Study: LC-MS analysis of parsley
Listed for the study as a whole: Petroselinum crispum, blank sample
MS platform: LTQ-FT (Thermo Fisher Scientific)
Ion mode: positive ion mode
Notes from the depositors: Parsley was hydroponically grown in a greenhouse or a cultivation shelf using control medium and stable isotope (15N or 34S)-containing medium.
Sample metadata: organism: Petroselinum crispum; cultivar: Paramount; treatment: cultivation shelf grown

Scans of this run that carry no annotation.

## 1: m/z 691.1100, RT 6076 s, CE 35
241.1053 → 7; 334.3517 → 9; 369.0941 → 7; 375.3347 → 7; 420.4723 → 7; 472.5609 → 13; 474.4834 → 7; 494.0285 → 6; 519.4415 → 8; 528.8909 → 9; 531.2108 → 8; 535.4688 → 17; 548.6215 → 12; 553.5334 → 7; 562.9449 → 9; 569.5899 → 7; 590.8456 → 11; 600.7605 → 8; 606.5928 → 11; 607.4982 → 8; 616.2559 → 7; 630.6202 → 7; 633.9792 → 10; 644.7111 → 19; 646.1375 → 11; 659.3297 → 10; 672.7474 → 100; 673.7215 → 59

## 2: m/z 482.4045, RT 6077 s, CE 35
283.1987 → 100; 373.2856 → 4; 437.2467 → 48; 463.5207 → 5; 464.5620 → 18; 465.2579 → 72

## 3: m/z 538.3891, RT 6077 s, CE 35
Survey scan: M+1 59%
270.3054 → 12; 293.3500 → 8; 329.3049 → 7; 369.3967 → 8; 371.2535 → 8; 380.3130 → 12; 381.4523 → 8; 383.2053 → 7; 386.9703 → 11; 395.0639 → 18; 413.2844 → 8; 425.2953 → 9; 426.9429 → 8; 435.8677 → 11; 442.9833 → 11; 451.3339 → 17; 463.1844 → 11; 479.3293 → 12; 481.2308 → 13; 493.7281 → 7; 495.7968 → 7; 497.3719 → 13; 503.5704 → 21; 510.5206 → 7; 511.4919 → 18; 520.4398 → 47; 521.5633 → 100; 522.5848 → 26

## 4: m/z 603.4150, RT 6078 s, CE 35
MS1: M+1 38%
345.2620 → 19; 409.3129 → 100; 410.3843 → 3; 423.4604 → 3; 451.4474 → 5; 485.4043 → 3; 514.0434 → 3; 515.3550 → 4; 543.5812 → 5; 557.6049 → 5; 567.5981 → 5; 576.4459 → 3; 585.4402 → 55; 586.4800 → 19; 587.5070 → 5

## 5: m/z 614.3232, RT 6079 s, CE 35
192.7855 → 14; 267.1151 → 10; 307.3764 → 34; 333.3046 → 11; 367.2660 → 15; 415.4294 → 22; 443.3121 → 11; 455.6949 → 10; 485.4774 → 11; 489.1847 → 18; 513.5179 → 15; 515.5901 → 10; 523.6143 → 10; 525.5115 → 16; 530.4915 → 10; 537.5132 → 10; 553.4372 → 18; 555.4608 → 17; 557.2010 → 10; 563.8888 → 16; 567.7877 → 44; 568.6933 → 12; 569.7806 → 16; 581.4418 → 10; 586.7683 → 16; 595.5430 → 100; 596.6947 → 55; 597.5513 → 24

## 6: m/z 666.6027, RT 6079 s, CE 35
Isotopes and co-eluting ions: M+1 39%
309.2460 → 13; 329.3447 → 11; 336.2424 → 15; 340.3345 → 14; 373.2846 → 36; 386.3989 → 20; 389.3205 → 12; 398.0844 → 12; 458.4496 → 18; 469.3419 → 24; 495.2191 → 15; 509.5602 → 19; 525.6526 → 24; 552.3602 → 15; 582.5804 → 20; 583.2230 → 16; 586.2086 → 15; 595.7421 → 15; 608.5023 → 23; 609.4623 → 19; 623.4583 → 25; 631.8876 → 16; 640.1428 → 22; 642.8360 → 13; 648.6877 → 47; 649.5515 → 100; 650.5611 → 39; 653.3507 → 17

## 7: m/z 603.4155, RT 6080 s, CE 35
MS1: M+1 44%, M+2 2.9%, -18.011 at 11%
224.0080 → 3; 310.1423 → 3; 345.2809 → 34; 346.3770 → 14; 358.3098 → 4; 372.3631 → 3; 376.2510 → 3; 389.3921 → 4; 391.3986 → 6; 409.3339 → 100; 433.5143 → 5; 434.3694 → 4; 447.4953 → 6; 451.3469 → 13; 468.5308 → 4; 469.6641 → 5; 470.8009 → 3; 500.1288 → 4; 515.7869 → 5; 543.5263 → 5; 544.5845 → 4; 545.6191 → 5; 561.1899 → 4; 567.6250 → 7; 568.6038 → 4; 571.6946 → 3; 585.5087 → 84; 586.6592 → 20

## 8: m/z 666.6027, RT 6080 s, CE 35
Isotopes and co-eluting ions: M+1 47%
325.1833 → 12; 372.6902 → 10; 387.0544 → 10; 387.9251 → 8; 388.8777 → 8; 457.3184 → 10; 500.2921 → 10; 525.4857 → 8; 526.9401 → 17; 537.0882 → 12; 555.6386 → 11; 561.5527 → 18; 565.5793 → 9; 579.2895 → 9; 583.5908 → 9; 591.3464 → 11; 594.6210 → 8; 595.5085 → 22; 599.8708 → 14; 605.4859 → 11; 611.2750 → 26; 620.7374 → 9; 623.4963 → 17; 625.6942 → 18; 631.7604 → 11; 648.6871 → 51; 649.7298 → 100; 650.9365 → 17

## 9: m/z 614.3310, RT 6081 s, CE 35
251.1367 → 8; 282.8772 → 11; 283.8879 → 7; 335.0217 → 7; 369.8352 → 8; 415.4371 → 22; 424.3142 → 8; 435.5278 → 7; 447.5215 → 7; 449.4559 → 9; 485.3281 → 8; 511.4719 → 7; 525.4861 → 11; 535.5480 → 7; 537.6440 → 8; 539.3583 → 10; 553.4084 → 14; 555.4980 → 15; 567.6384 → 31; 568.5054 → 19; 569.2991 → 34; 571.5762 → 19; 577.3307 → 10; 578.5825 → 13; 582.4616 → 12; 585.5264 → 14; 595.5807 → 100; 596.7851 → 68

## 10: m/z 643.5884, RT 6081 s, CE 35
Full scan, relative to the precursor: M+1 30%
282.3152 → 12; 284.2902 → 15; 313.1394 → 11; 336.2868 → 10; 344.0585 → 10; 357.9561 → 10; 415.3477 → 44; 433.2283 → 20; 455.3652 → 19; 484.0408 → 10; 498.4847 → 28; 512.7300 → 10; 513.4628 → 18; 514.3570 → 11; 531.4943 → 11; 541.3455 → 13; 555.6700 → 18; 571.5741 → 11; 573.5951 → 12; 585.4837 → 15; 596.6910 → 18; 599.5833 → 10; 611.2975 → 19; 614.6163 → 14; 615.6598 → 26; 624.9637 → 100; 625.7603 → 73; 626.7332 → 17

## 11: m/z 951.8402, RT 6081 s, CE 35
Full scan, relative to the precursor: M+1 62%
431.1265 → 29; 433.2692 → 8; 434.3206 → 5; 449.1577 → 6; 487.7931 → 4; 511.2175 → 7; 515.2455 → 5; 621.4619 → 8; 685.8844 → 5; 691.7497 → 7; 695.5884 → 5; 697.5746 → 10; 701.4814 → 7; 707.3317 → 4; 724.5878 → 9; 755.2384 → 4; 762.9980 → 22; 763.7559 → 8; 793.4292 → 6; 799.5744 → 5; 852.6918 → 5; 871.4913 → 6; 879.7391 → 5; 905.5353 → 10; 932.6443 → 10; 933.6096 → 16; 934.7691 → 13; 935.9143 → 100

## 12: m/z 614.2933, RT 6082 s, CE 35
221.1386 → 7; 307.3550 → 24; 356.2542 → 13; 357.2260 → 17; 358.1873 → 16; 362.2166 → 9; 381.2884 → 10; 415.2128 → 9; 425.2467 → 18; 446.8450 → 9; 469.2856 → 7; 483.4231 → 10; 485.4847 → 16; 487.4463 → 11; 497.4158 → 16; 553.4257 → 17; 555.3839 → 26; 567.3491 → 12; 568.3529 → 29; 571.3983 → 22; 577.3676 → 8; 578.3185 → 16; 582.5467 → 12; 585.5051 → 16; 586.6650 → 9; 595.5518 → 100; 596.5789 → 53; 597.5142 → 22

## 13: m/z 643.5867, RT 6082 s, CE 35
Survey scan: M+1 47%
282.3474 → 17; 283.2202 → 15; 389.2310 → 15; 390.3445 → 22; 415.3635 → 54; 431.4355 → 16; 432.4007 → 25; 457.4530 → 14; 484.5881 → 18; 485.5368 → 23; 495.4606 → 22; 498.4211 → 31; 512.4156 → 18; 513.3488 → 18; 555.3029 → 16; 565.6234 → 14; 582.6811 → 19; 583.4045 → 32; 587.7332 → 15; 595.9893 → 13; 597.0497 → 89; 600.6757 → 16; 611.2943 → 16; 614.7448 → 17; 615.6528 → 21; 624.8276 → 87; 625.6179 → 100; 626.7732 → 42

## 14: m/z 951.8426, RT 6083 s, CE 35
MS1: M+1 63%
408.8866 → 8; 431.1078 → 41; 438.8250 → 7; 449.2766 → 24; 521.1152 → 11; 525.3476 → 12; 605.4791 → 14; 683.1071 → 8; 693.8179 → 7; 697.6439 → 10; 745.4529 → 7; 761.6136 → 30; 762.6544 → 18; 763.6788 → 24; 764.4054 → 8; 820.0284 → 8; 821.6649 → 12; 839.7698 → 12; 842.1405 → 9; 869.6976 → 9; 885.5855 → 9; 891.7388 → 11; 893.3610 → 11; 916.0270 → 15; 933.2614 → 24; 933.9282 → 25; 935.3626 → 47; 936.0153 → 100

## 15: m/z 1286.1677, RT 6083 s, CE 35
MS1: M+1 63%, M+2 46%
456.7013 → 29; 500.0806 → 50; 509.6647 → 100; 565.5957 → 28; 770.4891 → 13; 857.7754 → 32; 973.7546 → 13; 990.3833 → 33; 1039.5594 → 19; 1042.5773 → 36; 1068.1179 → 48; 1086.0488 → 27; 1130.0748 → 58; 1198.1494 → 27; 1222.2166 → 48; 1225.7917 → 68; 1240.9501 → 16; 1242.4087 → 57; 1267.4535 → 18; 1268.3601 → 70

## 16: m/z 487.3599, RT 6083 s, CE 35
271.0614 → 7; 281.1649 → 6; 299.1719 → 6; 305.3123 → 100; 306.3015 → 7; 317.3181 → 8; 330.3550 → 6; 334.9680 → 6; 355.1664 → 6; 360.3890 → 7; 366.9418 → 7; 369.4555 → 7; 373.4169 → 6; 375.3614 → 11; 387.7278 → 9; 389.3618 → 7; 399.2979 → 11; 402.3909 → 6; 429.1751 → 22; 431.2884 → 10; 440.5191 → 8; 441.4732 → 10; 442.4847 → 10; 445.4773 → 7; 455.0896 → 12; 459.4011 → 7; 472.1373 → 9; 477.9657 → 8

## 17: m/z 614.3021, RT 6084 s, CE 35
255.2118 → 11; 271.2910 → 13; 325.3978 → 11; 353.4287 → 14; 367.1229 → 20; 391.4724 → 15; 405.2041 → 12; 415.3208 → 15; 471.0760 → 17; 483.2134 → 14; 515.7485 → 13; 529.5656 → 12; 536.1434 → 14; 541.4633 → 11; 553.4676 → 30; 555.3072 → 16; 567.6476 → 26; 568.3683 → 13; 569.1957 → 15; 569.9412 → 21; 577.6469 → 23; 578.7918 → 16; 581.3865 → 11; 585.7014 → 25; 595.4319 → 93; 596.4630 → 100; 597.4814 → 11; 598.4077 → 13

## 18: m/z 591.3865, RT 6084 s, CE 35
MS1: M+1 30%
251.2372 → 6; 319.3579 → 6; 329.2293 → 5; 346.1765 → 7; 348.1631 → 6; 372.4147 → 5; 423.2700 → 6; 426.3871 → 13; 437.3902 → 14; 438.4825 → 39; 452.4102 → 10; 457.4967 → 7; 460.7127 → 5; 462.2248 → 7; 463.4485 → 7; 464.4482 → 7; 475.5422 → 6; 500.7451 → 6; 507.4902 → 7; 531.4952 → 12; 532.6669 → 9; 533.5690 → 22; 535.6260 → 6; 544.8466 → 7; 546.7753 → 5; 548.4617 → 6; 572.5305 → 56; 573.6210 → 100

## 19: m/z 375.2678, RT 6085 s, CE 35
171.0510 → 15; 199.1504 → 10; 209.0988 → 15; 210.9888 → 51; 221.1276 → 31; 225.1324 → 12; 233.1805 → 14; 235.0475 → 33; 247.1489 → 13; 249.1220 → 33; 251.1641 → 17; 259.2686 → 9; 261.0689 → 10; 263.2175 → 81; 265.2814 → 9; 275.1692 → 11; 277.2776 → 40; 291.1345 → 18; 305.3400 → 11; 317.2507 → 15; 319.3634 → 13; 331.3299 → 15; 332.7198 → 10; 333.3544 → 35; 346.3719 → 11; 347.3222 → 73; 356.3939 → 35; 357.3908 → 100

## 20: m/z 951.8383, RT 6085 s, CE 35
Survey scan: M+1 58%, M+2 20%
431.1502 → 13; 432.1298 → 9; 446.4895 → 6; 449.3084 → 5; 466.3218 → 3; 683.5594 → 4; 684.4036 → 6; 685.7549 → 4; 698.4702 → 14; 701.4003 → 4; 702.6329 → 13; 758.0229 → 5; 893.5203 → 13; 907.0348 → 11; 934.8848 → 8; 936.0718 → 26; 936.9370 → 100; 938.0828 → 15

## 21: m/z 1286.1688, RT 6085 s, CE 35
605.4073 → 18; 619.6754 → 44; 640.3059 → 21; 810.0062 → 82; 872.4307 → 90; 938.0215 → 99; 980.9984 → 46; 985.1801 → 23; 1002.1201 → 17; 1014.7072 → 57; 1128.5532 → 19; 1181.0723 → 35; 1240.2991 → 100; 1251.2283 → 48; 1252.1700 → 81

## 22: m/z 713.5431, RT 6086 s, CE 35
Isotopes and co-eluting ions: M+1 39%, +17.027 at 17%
282.2673 → 3; 385.3762 → 18; 386.4504 → 4; 401.3961 → 8; 498.5606 → 5; 576.6885 → 3; 582.5944 → 5; 584.6683 → 13; 585.5820 → 4; 613.5931 → 100; 614.5954 → 29; 629.6221 → 15; 630.6284 → 9

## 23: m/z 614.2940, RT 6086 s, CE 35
255.2639 → 9; 277.1718 → 11; 307.3779 → 21; 336.3358 → 12; 373.4295 → 8; 377.2558 → 11; 393.1035 → 12; 411.2559 → 9; 415.4506 → 9; 427.4334 → 10; 441.6808 → 10; 455.3626 → 12; 509.0231 → 10; 513.5838 → 14; 537.4396 → 8; 539.3443 → 12; 553.4671 → 10; 555.6879 → 8; 567.3924 → 17; 569.6107 → 17; 577.7939 → 13; 581.5273 → 13; 582.7873 → 9; 585.6012 → 15; 595.4601 → 100; 596.5607 → 36; 597.6747 → 9; 604.4975 → 10

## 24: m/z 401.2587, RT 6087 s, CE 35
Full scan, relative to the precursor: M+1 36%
129.9782 → 53; 151.0534 → 13; 172.1198 → 6; 174.1368 → 8; 186.0618 → 12; 200.1832 → 11; 219.2204 → 10; 221.2050 → 13; 247.1805 → 8; 261.1102 → 21; 263.2384 → 14; 270.2140 → 12; 272.2433 → 42; 274.1371 → 7; 275.2281 → 21; 277.2759 → 10; 284.2745 → 18; 288.2000 → 8; 289.2622 → 20; 291.3507 → 6; 301.2180 → 100; 302.2797 → 21; 303.3438 → 40; 315.3077 → 5; 317.2828 → 20; 373.3838 → 6; 383.4416 → 18; 384.7357 → 6

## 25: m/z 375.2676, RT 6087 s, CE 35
171.1436 → 8; 197.1417 → 12; 199.1878 → 8; 209.2000 → 13; 211.1256 → 46; 221.1584 → 26; 223.0833 → 8; 225.1707 → 16; 233.2495 → 11; 235.1359 → 29; 237.1845 → 26; 247.3020 → 13; 249.2317 → 38; 251.1617 → 21; 261.2333 → 9; 262.2830 → 9; 263.2401 → 100; 265.2895 → 18; 273.3100 → 8; 277.2714 → 58; 291.3223 → 15; 317.2858 → 11; 319.2612 → 11; 330.7639 → 8; 347.3529 → 72; 356.4076 → 20; 357.4011 → 70; 360.3272 → 10

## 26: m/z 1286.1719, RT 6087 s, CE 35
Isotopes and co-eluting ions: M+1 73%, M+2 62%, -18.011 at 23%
531.5929 → 25; 593.5745 → 30; 845.6890 → 37; 864.7001 → 13; 973.6970 → 14; 988.5844 → 10; 1006.8885 → 9; 1031.7220 → 11; 1107.4092 → 60; 1168.4742 → 68; 1228.1931 → 14; 1268.0673 → 100

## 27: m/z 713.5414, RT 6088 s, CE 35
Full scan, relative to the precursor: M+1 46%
383.2665 → 3; 385.3750 → 18; 386.4326 → 3; 401.4042 → 9; 484.3788 → 4; 498.5378 → 4; 566.7629 → 4; 582.5923 → 5; 584.6387 → 13; 585.5657 → 5; 613.5661 → 100; 614.6651 → 38; 629.6130 → 19; 630.5410 → 7

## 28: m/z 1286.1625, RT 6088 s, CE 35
423.4677 → 20; 434.7375 → 40; 617.0033 → 22; 686.0912 → 79; 975.0204 → 37; 979.1394 → 31; 985.4558 → 12; 1041.0370 → 36; 1091.8159 → 24; 1127.6415 → 18; 1141.4594 → 39; 1222.5867 → 9; 1267.1610 → 100; 1269.1929 → 42

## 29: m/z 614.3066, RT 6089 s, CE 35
283.2393 → 8; 303.2018 → 8; 317.2168 → 8; 369.3683 → 11; 389.4405 → 9; 425.3538 → 8; 462.5659 → 9; 467.4302 → 12; 469.4531 → 16; 482.5910 → 9; 485.4575 → 12; 513.3022 → 8; 535.4614 → 8; 541.4951 → 8; 551.1502 → 8; 553.4461 → 14; 554.6423 → 15; 555.5766 → 21; 567.5721 → 36; 568.7222 → 10; 569.6207 → 8; 571.7077 → 9; 577.6967 → 11; 581.7688 → 23; 585.6817 → 8; 595.4962 → 100; 596.5182 → 91; 597.6416 → 7

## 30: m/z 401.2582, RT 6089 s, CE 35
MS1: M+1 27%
129.9677 → 50; 151.0359 → 13; 172.1690 → 6; 186.0882 → 13; 200.1624 → 11; 219.2089 → 6; 221.0449 → 12; 242.1837 → 5; 247.1744 → 6; 261.2319 → 19; 262.1269 → 6; 263.1158 → 15; 270.1801 → 9; 271.3282 → 6; 272.2448 → 41; 274.1497 → 7; 275.1638 → 9; 277.1400 → 8; 284.2454 → 19; 288.3010 → 6; 289.2036 → 16; 291.1655 → 9; 301.1897 → 100; 302.1956 → 18; 303.2066 → 38; 317.2318 → 14; 382.4017 → 6; 383.4443 → 17

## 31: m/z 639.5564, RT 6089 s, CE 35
189.0323 → 3; 205.1741 → 3; 247.2945 → 3; 249.1756 → 6; 265.2704 → 4; 282.2721 → 40; 310.3492 → 4; 359.2819 → 3; 369.3360 → 14; 370.3527 → 4; 371.3771 → 20; 372.3414 → 7; 373.2861 → 5; 387.3870 → 8; 389.2534 → 58; 390.3632 → 12; 391.2657 → 3; 406.2004 → 3; 406.9058 → 40; 408.1771 → 4; 430.1840 → 6; 535.8570 → 3; 551.3164 → 3; 594.7154 → 50; 611.6168 → 30; 612.6520 → 7; 621.6194 → 100; 622.5637 → 57

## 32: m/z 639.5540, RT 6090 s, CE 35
205.0853 → 3; 249.2118 → 5; 369.2093 → 11; 370.2577 → 3; 371.3470 → 22; 372.4051 → 6; 387.3203 → 9; 389.3163 → 58; 390.3329 → 9; 406.9332 → 25; 430.0203 → 8; 581.6196 → 4; 594.6435 → 9; 611.5930 → 18; 612.6221 → 9; 621.5989 → 100; 622.5759 → 39

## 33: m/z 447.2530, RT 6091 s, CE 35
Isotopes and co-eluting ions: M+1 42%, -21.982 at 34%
212.0075 → 8; 243.1300 → 6; 269.1774 → 16; 271.0929 → 41; 285.1748 → 11; 297.2475 → 33; 309.1999 → 21; 319.2024 → 12; 329.1790 → 10; 331.4103 → 6; 333.2304 → 100; 335.2677 → 12; 347.2575 → 18; 349.3712 → 16; 363.2222 → 7; 387.3641 → 8; 389.3185 → 7; 391.2155 → 7; 399.4177 → 6; 401.4589 → 12; 403.3506 → 9; 415.2794 → 23; 416.4169 → 18; 417.4091 → 31; 419.4710 → 21; 429.4020 → 34; 430.2904 → 7; 432.2706 → 46

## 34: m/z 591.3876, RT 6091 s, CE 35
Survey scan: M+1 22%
278.2344 → 7; 373.3201 → 6; 387.3467 → 6; 418.4301 → 7; 423.3195 → 13; 425.4684 → 8; 426.3514 → 5; 437.3638 → 19; 438.4711 → 12; 448.5049 → 8; 477.5413 → 6; 503.4114 → 5; 528.8654 → 7; 530.6690 → 20; 531.3409 → 12; 532.6496 → 9; 533.5067 → 20; 534.7061 → 7; 544.6514 → 7; 545.5948 → 6; 547.7370 → 7; 548.8745 → 8; 555.6306 → 8; 557.8471 → 6; 563.8801 → 12; 572.4650 → 100; 573.5261 → 77; 574.7145 → 23

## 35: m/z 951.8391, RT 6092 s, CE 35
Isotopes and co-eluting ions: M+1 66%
431.2789 → 13; 432.4352 → 3; 447.1012 → 4; 449.1839 → 5; 683.5731 → 3; 697.6238 → 9; 701.5173 → 14; 702.5934 → 3; 933.9826 → 10; 935.9104 → 100; 936.9954 → 16

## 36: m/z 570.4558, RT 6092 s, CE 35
238.1736 → 4; 264.1818 → 4; 265.1436 → 4; 301.0809 → 4; 326.7946 → 4; 331.3671 → 4; 346.4114 → 5; 351.2296 → 5; 357.2441 → 3; 371.3218 → 8; 390.4451 → 3; 426.0546 → 3; 442.3169 → 4; 454.5562 → 3; 471.2906 → 3; 480.5745 → 5; 497.5028 → 7; 524.6212 → 6; 526.6462 → 3; 527.5522 → 5; 551.6193 → 100; 552.5574 → 47; 553.5338 → 13

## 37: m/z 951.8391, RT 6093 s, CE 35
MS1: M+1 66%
431.0956 → 7; 432.2280 → 10; 433.4501 → 3; 447.0792 → 4; 449.2173 → 4; 665.1501 → 3; 697.6509 → 3; 698.7570 → 10; 701.8094 → 4; 702.5532 → 10; 893.7762 → 5; 894.9775 → 4; 936.3474 → 35; 937.0388 → 100; 938.0298 → 10

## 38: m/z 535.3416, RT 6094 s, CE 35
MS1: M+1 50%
175.0205 → 10; 189.1081 → 14; 194.0198 → 34; 207.1615 → 14; 255.2758 → 11; 322.0565 → 13; 327.3615 → 14; 337.4046 → 18; 340.1786 → 15; 341.3585 → 45; 380.3314 → 19; 392.4163 → 13; 397.9674 → 17; 423.3724 → 10; 440.2786 → 12; 451.4272 → 14; 453.4023 → 16; 473.4403 → 15; 474.3700 → 22; 477.5236 → 32; 489.4033 → 12; 491.3600 → 13; 498.4908 → 23; 499.7681 → 20; 507.4061 → 11; 516.5646 → 100; 517.5807 → 66; 519.4007 → 14

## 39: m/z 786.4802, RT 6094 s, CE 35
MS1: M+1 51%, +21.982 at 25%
282.1964 → 24; 357.2643 → 22; 388.4253 → 23; 410.2261 → 11; 473.0515 → 38; 485.2311 → 56; 490.6859 → 20; 505.3527 → 18; 512.3988 → 12; 545.2368 → 14; 553.6883 → 17; 599.8867 → 22; 613.9312 → 18; 634.8571 → 22; 637.6722 → 16; 654.6590 → 13; 673.9831 → 12; 706.0441 → 25; 724.0963 → 22; 727.7958 → 34; 729.6710 → 50; 730.6680 → 23; 739.3814 → 12; 741.1052 → 24; 741.9045 → 15; 744.2867 → 17; 767.8826 → 100; 768.7658 → 95

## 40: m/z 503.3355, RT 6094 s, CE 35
166.8111 → 13; 213.0835 → 12; 231.0412 → 9; 232.1004 → 14; 233.1186 → 10; 245.2353 → 12; 247.2888 → 26; 257.0978 → 11; 301.3041 → 8; 314.3709 → 9; 359.0616 → 11; 360.0635 → 10; 361.2816 → 16; 364.2543 → 13; 371.2906 → 8; 377.4384 → 10; 379.1746 → 8; 386.1373 → 13; 405.3681 → 11; 443.3492 → 24; 445.4745 → 28; 447.3348 → 8; 459.2235 → 53; 466.4477 → 13; 473.5292 → 19; 475.2475 → 15; 484.4067 → 35; 485.4975 → 100

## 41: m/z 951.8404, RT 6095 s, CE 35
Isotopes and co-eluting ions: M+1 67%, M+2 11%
431.1569 → 16; 432.1562 → 4; 449.2272 → 4; 697.5894 → 9; 701.6414 → 9; 934.3403 → 12; 935.9023 → 100; 936.9897 → 15

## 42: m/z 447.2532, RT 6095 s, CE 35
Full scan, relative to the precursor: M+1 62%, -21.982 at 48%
212.1569 → 6; 243.1737 → 12; 269.0951 → 21; 271.1307 → 52; 285.2396 → 12; 297.2759 → 5; 307.2353 → 7; 309.1949 → 11; 317.0847 → 4; 319.1516 → 13; 321.2444 → 6; 333.1863 → 100; 335.2738 → 7; 349.2640 → 16; 359.1606 → 5; 384.3187 → 6; 387.3664 → 7; 401.4675 → 5; 411.2804 → 5; 415.3351 → 12; 416.3332 → 13; 417.3763 → 10; 419.3248 → 11; 428.4084 → 16; 429.3228 → 39; 430.2100 → 5; 431.2445 → 13; 432.2325 → 30

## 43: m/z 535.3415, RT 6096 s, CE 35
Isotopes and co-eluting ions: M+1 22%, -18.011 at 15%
177.1152 → 13; 194.0394 → 13; 256.1252 → 11; 266.3067 → 9; 266.9446 → 20; 269.1932 → 11; 325.2222 → 9; 341.3824 → 20; 352.3193 → 10; 383.3666 → 17; 419.3842 → 9; 447.4977 → 21; 451.3742 → 16; 461.3348 → 24; 475.6632 → 10; 476.4808 → 16; 477.4755 → 39; 479.4061 → 21; 489.4166 → 24; 491.4627 → 9; 499.4879 → 50; 503.6530 → 20; 506.3633 → 12; 507.3378 → 40; 508.4977 → 9; 516.5029 → 79; 517.3867 → 100; 519.6725 → 17

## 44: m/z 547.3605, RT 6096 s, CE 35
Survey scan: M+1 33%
311.1991 → 11; 315.3882 → 9; 349.2409 → 14; 373.7737 → 15; 391.4725 → 16; 403.2813 → 16; 406.3898 → 9; 433.7230 → 10; 436.3438 → 12; 437.3464 → 9; 441.4809 → 13; 447.2966 → 12; 459.4093 → 13; 473.5438 → 14; 485.4318 → 18; 487.1037 → 33; 488.4736 → 10; 489.5377 → 27; 490.8772 → 13; 501.2004 → 25; 503.5216 → 15; 511.3170 → 14; 517.4638 → 29; 518.7307 → 47; 519.5607 → 20; 528.5308 → 45; 529.4538 → 100; 530.5040 → 10

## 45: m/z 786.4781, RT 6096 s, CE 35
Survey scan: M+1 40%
317.3560 → 46; 339.1739 → 25; 387.4344 → 22; 404.1205 → 42; 420.2449 → 15; 454.3832 → 19; 457.4180 → 22; 465.3633 → 28; 486.1483 → 68; 539.6926 → 17; 555.9370 → 27; 564.6190 → 25; 643.6709 → 19; 664.9979 → 22; 684.1359 → 18; 688.9114 → 19; 695.8338 → 25; 697.9999 → 38; 723.4650 → 24; 724.1798 → 25; 725.2088 → 17; 725.8329 → 15; 728.8453 → 23; 737.9270 → 15; 751.5782 → 33; 757.9455 → 46; 767.9185 → 100; 768.9376 → 45

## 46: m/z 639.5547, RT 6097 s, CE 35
247.2916 → 6; 282.3244 → 49; 369.3937 → 6; 370.4371 → 12; 371.4059 → 12; 372.3210 → 14; 373.3188 → 7; 388.3523 → 6; 389.2726 → 23; 390.3019 → 24; 391.3888 → 6; 405.9500 → 5; 406.8049 → 6; 407.8572 → 28; 557.1757 → 4; 569.5748 → 4; 581.4270 → 7; 582.1375 → 5; 583.5731 → 5; 594.6946 → 49; 595.5861 → 4; 609.5484 → 10; 611.8409 → 4; 612.6040 → 28; 613.7322 → 5; 622.6311 → 100; 623.6308 → 36; 624.6868 → 5

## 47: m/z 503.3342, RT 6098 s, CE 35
162.0318 → 7; 234.0935 → 8; 235.2512 → 17; 237.2903 → 11; 273.2298 → 7; 294.8957 → 8; 331.2966 → 7; 341.0668 → 7; 391.0263 → 15; 398.9638 → 7; 405.4371 → 18; 434.4455 → 7; 441.2699 → 13; 445.5295 → 14; 457.4070 → 19; 458.2747 → 12; 459.2600 → 19; 460.7155 → 14; 466.9029 → 9; 467.5050 → 9; 472.5460 → 24; 473.4267 → 14; 475.3938 → 62; 485.1364 → 100; 485.7704 → 50; 487.1167 → 11; 488.5342 → 12; 489.4413 → 7

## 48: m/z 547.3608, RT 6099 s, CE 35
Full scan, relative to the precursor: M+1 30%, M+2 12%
239.1133 → 8; 295.3491 → 8; 309.3560 → 11; 313.2621 → 9; 352.3909 → 7; 363.1364 → 13; 377.2880 → 11; 388.4008 → 7; 395.3607 → 11; 405.2746 → 10; 417.4138 → 15; 423.3587 → 9; 449.4248 → 8; 455.2983 → 7; 459.2345 → 15; 461.3654 → 10; 470.7843 → 12; 474.4623 → 7; 485.4913 → 22; 487.6597 → 21; 488.5983 → 8; 489.5018 → 48; 501.3797 → 7; 502.3176 → 13; 503.4454 → 12; 519.6113 → 21; 528.5872 → 80; 529.4935 → 100

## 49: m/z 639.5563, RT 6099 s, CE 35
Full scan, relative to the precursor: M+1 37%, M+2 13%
190.9994 → 4; 201.0784 → 4; 205.0137 → 3; 249.2880 → 5; 282.2857 → 26; 359.2064 → 3; 369.2947 → 8; 371.2914 → 20; 373.4423 → 5; 387.3342 → 7; 389.2299 → 59; 390.4009 → 11; 406.1713 → 6; 406.9681 → 26; 408.2147 → 6; 429.5023 → 3; 513.3972 → 3; 594.8017 → 21; 608.9377 → 4; 611.6299 → 23; 612.6277 → 13; 621.6254 → 100; 622.6387 → 49

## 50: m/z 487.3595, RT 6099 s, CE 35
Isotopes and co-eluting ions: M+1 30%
253.1496 → 7; 276.0144 → 5; 281.0731 → 5; 283.1998 → 5; 289.2870 → 5; 299.2329 → 8; 303.3067 → 5; 305.2517 → 100; 306.1631 → 10; 331.3119 → 6; 346.4183 → 5; 373.0843 → 5; 387.2478 → 7; 388.2249 → 5; 401.6614 → 7; 419.6548 → 5; 423.3762 → 4; 429.4052 → 5; 431.1924 → 13; 437.3904 → 7; 441.3981 → 7; 443.4893 → 10; 444.4258 → 8; 451.5190 → 13; 455.2141 → 6; 458.3819 → 19; 459.4398 → 7; 469.5536 → 40

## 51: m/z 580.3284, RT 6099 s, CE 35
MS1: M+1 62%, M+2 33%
283.1332 → 6; 307.3349 → 14; 337.0917 → 7; 345.2452 → 12; 365.3138 → 10; 391.0717 → 6; 407.7503 → 7; 409.4069 → 7; 449.2458 → 8; 465.3951 → 8; 466.5608 → 7; 474.5200 → 7; 495.9545 → 8; 505.4818 → 7; 507.3150 → 8; 519.4680 → 19; 521.2962 → 23; 522.5612 → 8; 535.0866 → 8; 543.5097 → 7; 545.3785 → 10; 547.2302 → 32; 548.2293 → 8; 549.8959 → 8; 551.4933 → 6; 561.5340 → 100; 562.6633 → 29; 563.5372 → 19
